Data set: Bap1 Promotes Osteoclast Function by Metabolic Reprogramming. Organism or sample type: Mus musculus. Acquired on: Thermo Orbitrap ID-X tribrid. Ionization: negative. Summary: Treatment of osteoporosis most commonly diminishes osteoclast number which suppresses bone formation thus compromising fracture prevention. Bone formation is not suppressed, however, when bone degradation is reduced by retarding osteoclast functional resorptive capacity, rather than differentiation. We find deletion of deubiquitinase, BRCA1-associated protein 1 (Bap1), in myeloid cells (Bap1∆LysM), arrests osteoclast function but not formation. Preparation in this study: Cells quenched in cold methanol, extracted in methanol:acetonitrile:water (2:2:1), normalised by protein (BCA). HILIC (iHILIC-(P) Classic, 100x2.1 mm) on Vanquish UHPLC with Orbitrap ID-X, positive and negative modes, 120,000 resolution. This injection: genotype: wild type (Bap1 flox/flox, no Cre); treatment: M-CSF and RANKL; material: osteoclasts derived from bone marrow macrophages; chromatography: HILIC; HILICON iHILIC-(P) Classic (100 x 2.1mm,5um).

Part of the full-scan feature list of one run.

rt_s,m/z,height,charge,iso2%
208,377.140,1.9e3,-,-
208,329.146,1.7e3,-,-
208,307.167,1.6e3,-,-
208,339.200,1.6e3,-,-
210,93.009,3.2e4,-,-
210,303.002,6.7e3,-,-
210,253.019,5.3e3,-,-
210,89.970,3.5e3,-,-
210,200.015,2.7e3,-,-
210,356.915,2.6e3,-,-
210,441.228,2.1e3,-,-
210,302.005,2.0e3,-,-
210,328.998,1.9e3,-,-
210,234.931,1.6e3,-,-
212,157.027,2.6e4,-,-
212,121.051,2.4e4,-,-
212,163.007,1.9e4,-,-
212,70.946,1.4e4,-,-
212,198.017,1.0e4,-,-
212,159.024,8.2e3,-,-
212,261.001,4.1e3,-,-
214,94.925,3.6e4,-,-
214,207.014,2.1e4,-,-
214,224.028,1.2e4,-,-
214,72.943,1.2e4,-,-
214,181.072,6.4e3,-,-
214,128.999,4.6e3,-,-
214,206.017,4.4e3,-,-
214,130.996,3.4e3,-,-
214,178.054,2.5e3,-,-
214,223.029,2.4e3,-,-
214,108.020,2.3e3,-,-
214,78.959,2.1e3,-,-
214,144.970,2.0e3,-,-
214,115.076,1.4e3,-,-
216,132.868,3.1e4,-,-
216,154.045,1.7e4,-,-
216,185.093,6.1e3,-,-
216,299.136,3.1e3,-,-
216,80.975,2.5e3,-,-
216,123.949,2.2e3,-,-
216,743.350,2.2e3,-,-
216,160.061,1.8e3,-,-
218,178.072,8.6e3,-,-
218,497.236,7.5e3,-,-
218,402.271,4.9e3,-,-
218,743.361,3.0e3,-,-
218,404.266,2.8e3,-,-
218,125.946,2.6e3,-,-
218,94.983,2.4e3,-,-
218,215.129,1.8e3,-,-
219,94.925,3.1e4,-,-
219,136.863,9.3e3,-,-
219,108.902,5.2e3,-,-
219,157.052,3.0e3,-,-
219,152.047,3.0e3,-,-
221,105.019,3.2e4,-,-
221,141.021,4.8e3,-,-
223,155.046,6.7e3,-,-
223,94.982,6.1e3,-,-
223,267.098,4.2e3,-,-
223,201.113,4.0e3,-,-
223,371.047,3.2e3,-,-
223,138.020,2.3e3,-,-
223,257.140,2.2e3,-,-
225,267.065,3.3e4,-,-
225,236.106,9.8e3,-,-
225,330.069,9.7e3,-,-
225,535.154,9.0e3,-,-
225,90.010,7.9e3,-,-
225,144.066,6.7e3,-,-
225,94.982,6.4e3,-,-
225,221.155,6.3e3,-,-
225,306.044,6.3e3,-,-
225,399.077,4.5e3,-,-
225,498.238,4.5e3,-,-
225,331.149,4.1e3,-,-
225,248.973,4.0e3,-,-
225,638.426,3.9e3,-,-
225,508.163,3.8e3,-,-
225,142.041,3.7e3,-,-
225,75.763,3.3e3,-,-
225,153.007,3.1e3,-,-
225,405.251,3.1e3,-,-
225,201.088,2.7e3,-,-
225,282.252,2.4e3,-,-
226,134.865,2.0e4,-,-
226,304.047,1.6e4,-,-
226,411.686,1.6e4,2,-
226,506.166,1.0e4,-,-
226,397.080,7.4e3,-,-
226,158.082,4.6e3,-,-
226,259.119,4.5e3,-,-
226,449.024,3.9e3,-,-
226,514.139,3.9e3,-,-
226,113.989,3.2e3,-,-
226,405.163,3.1e3,-,-
226,131.957,3.0e3,-,-
226,174.986,2.8e3,-,-
226,151.051,2.7e3,-,-
